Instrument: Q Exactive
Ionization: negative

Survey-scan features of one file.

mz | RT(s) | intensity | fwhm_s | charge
169.099 | 404 | 6.7e4 | 54 | -
101.061 | 404 | 5.3e4 | 54 | -
163.081 | 404 | 5.1e4 | 11 | -
148.044 | 404 | 5.0e4 | 26 | -
274.057 | 405 | 1.5e5 | 6 | -
332.063 | 405 | 1.4e5 | 9 | -
334.059 | 406 | 1.5e5 | 26 | -
171.103 | 406 | 5.9e4 | 58 | -
152.981 | 406 | 4.9e4 | 9 | -
465.051 | 407 | 8.3e4 | 15 | 1
334.047 | 407 | 4.2e5 | 50 | -
307.049 | 407 | 3.7e5 | 39 | 1
380.065 | 407 | 3.5e5 | 56 | 1
380.053 | 407 | 2.2e5 | 54 | -
379.059 | 407 | 1.2e5 | 54 | -
305.033 | 407 | 1.0e5 | 18 | -
190.951 | 407 | 9.0e4 | 14 | -
453.051 | 407 | 6.4e4 | 24 | -
333.064 | 407 | 5.6e4 | 18 | -
808.131 | 407 | 4.7e4 | 21 | -
306.065 | 409 | 2.4e5 | 15 | -
94.030 | 409 | 4.9e4 | 9 | -
122.086 | 410 | 5.8e5 | 6 | -
134.046 | 410 | 2.4e5 | 18 | -
809.129 | 410 | 1.1e5 | 32 | -
379.070 | 410 | 8.9e4 | 21 | -
128.982 | 410 | 6.7e4 | 9 | -
194.989 | 410 | 5.5e4 | 23 | -
112.004 | 410 | 4.8e4 | 24 | -
116.072 | 412 | 6.1e5 | 8 | -
375.039 | 412 | 1.8e5 | 3 | -
274.057 | 412 | 1.2e5 | 3 | -
347.043 | 412 | 1.2e5 | 5 | -
258.062 | 412 | 1.1e5 | 9 | -
147.947 | 412 | 9.2e4 | 81 | -
332.063 | 412 | 9.2e4 | 4 | -
385.063 | 412 | 8.7e4 | 4 | -
125.900 | 412 | 5.2e4 | 11 | -
72.993 | 413 | 4.3e5 | 15 | -
163.018 | 413 | 9.7e4 | 33 | -
306.052 | 413 | 8.5e4 | 36 | -
352.070 | 413 | 6.5e4 | 19 | -
209.067 | 413 | 5.5e4 | 36 | -
216.033 | 413 | 4.5e4 | 23 | -
165.029 | 415 | 1.6e5 | 78 | -
191.013 | 415 | 9.1e4 | 6 | -
190.008 | 415 | 4.6e4 | 18 | -
310.050 | 416 | 5.8e4 | 24 | -
813.173 | 416 | 5.0e4 | 9 | -
609.077 | 416 | 5.0e4 | 41 | -
390.073 | 417 | 1.2e5 | 29 | -
163.019 | 418 | 8.5e4 | 32 | -
203.024 | 418 | 7.6e4 | 20 | -
255.019 | 418 | 7.0e4 | 18 | -
255.000 | 418 | 6.0e4 | 14 | -
129.059 | 418 | 5.3e4 | 12 | -
408.097 | 419 | 7.6e4 | 35 | -
191.030 | 419 | 7.3e4 | 33 | -
129.024 | 419 | 6.5e4 | 11 | -
392.074 | 419 | 6.0e4 | 27 | -
121.082 | 419 | 5.8e4 | 18 | -
163.080 | 419 | 5.8e4 | 12 | -
292.032 | 422 | 2.7e5 | 27 | -
343.053 | 422 | 1.6e5 | 21 | 1
163.020 | 422 | 8.9e4 | 16 | -
162.970 | 422 | 6.1e4 | 10 | -
129.016 | 422 | 5.8e4 | 6 | -
201.026 | 424 | 6.1e5 | 36 | -
367.053 | 424 | 3.9e5 | 3 | -
274.057 | 424 | 2.8e5 | 3 | -
375.039 | 424 | 2.5e5 | 3 | -
302.053 | 424 | 2.1e5 | 4 | 1
332.063 | 424 | 2.0e5 | 6 | -
347.043 | 424 | 1.7e5 | 3 | -
141.017 | 424 | 1.5e5 | 35 | -
304.068 | 424 | 1.1e5 | 3 | -
385.063 | 424 | 8.5e4 | 6 | -
397.044 | 424 | 7.3e4 | 4 | -
407.076 | 424 | 7.1e4 | 4 | -
376.069 | 424 | 6.3e4 | 3 | -
174.993 | 424 | 5.8e4 | 19 | -
346.043 | 424 | 5.7e4 | 3 | -
117.075 | 424 | 5.6e4 | 17 | -
319.079 | 424 | 4.9e4 | 4 | -
239.141 | 424 | 4.6e4 | 4 | -
354.069 | 425 | 8.5e4 | 24 | -
459.057 | 425 | 6.1e4 | 38 | -
160.062 | 425 | 5.3e4 | 24 | -
163.080 | 425 | 5.2e4 | 16 | -
134.049 | 427 | 1.1e5 | 9 | -
217.084 | 427 | 4.7e4 | 16 | -
145.009 | 427 | 4.6e4 | 9 | -
338.074 | 428 | 2.3e5 | 12 | 1
436.092 | 428 | 1.1e5 | 19 | -
551.106 | 428 | 4.5e4 | 19 | -
378.058 | 428 | 5.7e5 | 79 | -
309.047 | 428 | 4.2e5 | 44 | -
207.052 | 428 | 3.1e5 | 80 | -
320.063 | 428 | 1.8e5 | 16 | -
236.005 | 428 | 1.8e5 | 54 | -
293.052 | 428 | 1.6e5 | 20 | -
231.052 | 428 | 1.4e5 | 24 | 1
519.080 | 428 | 1.1e5 | 21 | -
147.050 | 428 | 9.6e4 | 19 | -
157.015 | 428 | 8.2e4 | 24 | -
187.073 | 428 | 8.0e4 | 12 | -
347.043 | 428 | 7.6e4 | 9 | -
290.089 | 428 | 7.6e4 | 18 | -
332.063 | 428 | 7.4e4 | 4 | -
190.949 | 428 | 5.9e4 | 10 | -
202.027 | 428 | 5.9e4 | 32 | -
305.016 | 428 | 5.6e4 | 18 | -
154.058 | 428 | 5.4e4 | 22 | -
87.045 | 428 | 5.1e4 | 6 | -
536.107 | 428 | 5.0e4 | 21 | -
454.102 | 429 | 5.2e5 | 19 | -
436.079 | 429 | 2.0e5 | 28 | -
453.105 | 429 | 1.6e5 | 21 | -
269.078 | 429 | 5.6e4 | 19 | -
483.117 | 429 | 4.9e4 | 6 | -
855.137 | 430 | 1.7e5 | 19 | 1
305.069 | 430 | 1.4e5 | 19 | -
143.035 | 430 | 1.4e5 | 19 | -
186.017 | 430 | 1.0e5 | 18 | -
129.015 | 430 | 8.2e4 | 21 | -
854.140 | 430 | 7.4e4 | 21 | -
171.067 | 430 | 7.3e4 | 21 | -
891.206 | 430 | 6.4e4 | 12 | -
669.097 | 430 | 5.8e4 | 27 | -
491.085 | 431 | 8.4e4 | 18 | -
72.993 | 431 | 4.9e5 | 27 | -
317.033 | 431 | 1.1e5 | 58 | -
455.103 | 431 | 8.1e4 | 21 | -
481.101 | 431 | 6.8e4 | 16 | -
251.078 | 431 | 6.0e4 | 15 | -
335.080 | 431 | 5.4e4 | 21 | -
324.066 | 431 | 4.7e4 | 21 | -
142.051 | 431 | 4.6e4 | 44 | -
284.032 | 431 | 4.6e4 | 15 | -
323.027 | 432 | 2.4e5 | 19 | 1
307.068 | 432 | 1.5e5 | 20 | 1
339.058 | 432 | 1.0e5 | 13 | -
381.086 | 432 | 5.4e4 | 19 | -
247.046 | 433 | 3.9e5 | 19 | 1
341.037 | 433 | 3.9e5 | 19 | 1
169.015 | 433 | 2.9e5 | 21 | -
223.046 | 433 | 2.6e5 | 16 | -
247.027 | 433 | 1.7e5 | 14 | -
149.009 | 433 | 1.1e5 | 19 | -
291.054 | 433 | 1.1e5 | 12 | -
348.075 | 433 | 9.1e4 | 20 | -
321.028 | 433 | 6.9e4 | 13 | -
182.994 | 433 | 5.1e4 | 26 | -
406.069 | 433 | 4.6e4 | 22 | -
157.026 | 434 | 3.8e5 | 18 | -
189.041 | 434 | 1.8e5 | 19 | -
155.002 | 434 | 1.8e5 | 105 | -
219.015 | 434 | 1.5e5 | 31 | -
191.011 | 434 | 1.3e5 | 25 | -
134.049 | 434 | 1.3e5 | 12 | -
349.053 | 434 | 1.1e5 | 12 | -
415.074 | 434 | 9.3e4 | 15 | -
395.048 | 434 | 8.1e4 | 18 | -
119.035 | 436 | 4.8e5 | 49 | -
113.036 | 436 | 2.2e5 | 24 | -
346.060 | 436 | 1.1e5 | 12 | 1
259.130 | 436 | 7.4e4 | 24 | -
203.037 | 436 | 5.1e4 | 10 | -
369.068 | 436 | 5.0e4 | 12 | -
397.071 | 436 | 4.7e4 | 4 | -
191.090 | 437 | 7.6e4 | 33 | -
161.046 | 437 | 7.0e4 | 43 | -
901.141 | 437 | 6.9e4 | 19 | -
345.047 | 438 | 7.0e4 | 21 | -
203.020 | 439 | 5.7e5 | 19 | 1
259.046 | 439 | 2.4e5 | 21 | -
221.067 | 439 | 1.9e5 | 21 | -
151.062 | 439 | 1.5e5 | 15 | -
229.047 | 439 | 1.4e5 | 18 | -
537.073 | 439 | 1.2e5 | 19 | -
173.046 | 439 | 1.0e5 | 21 | -
307.031 | 439 | 6.6e4 | 20 | -
335.063 | 439 | 5.9e4 | 19 | -
368.048 | 439 | 5.4e4 | 21 | -
396.086 | 439 | 5.0e4 | 27 | -
345.064 | 439 | 4.9e4 | 11 | -
256.047 | 440 | 4.8e5 | 18 | 1
114.020 | 440 | 3.1e5 | 24 | -
304.068 | 440 | 2.7e5 | 16 | -
273.026 | 440 | 2.6e5 | 19 | -
275.041 | 440 | 2.5e5 | 22 | -
351.075 | 440 | 1.3e5 | 28 | -
321.065 | 440 | 1.2e5 | 21 | 1
275.022 | 440 | 1.2e5 | 13 | -
191.028 | 440 | 1.1e5 | 22 | -
823.108 | 440 | 1.1e5 | 16 | -
379.053 | 440 | 1.1e5 | 16 | -
132.030 | 440 | 9.1e4 | 22 | -
104.036 | 440 | 9.0e4 | 25 | -
289.038 | 440 | 8.0e4 | 16 | -
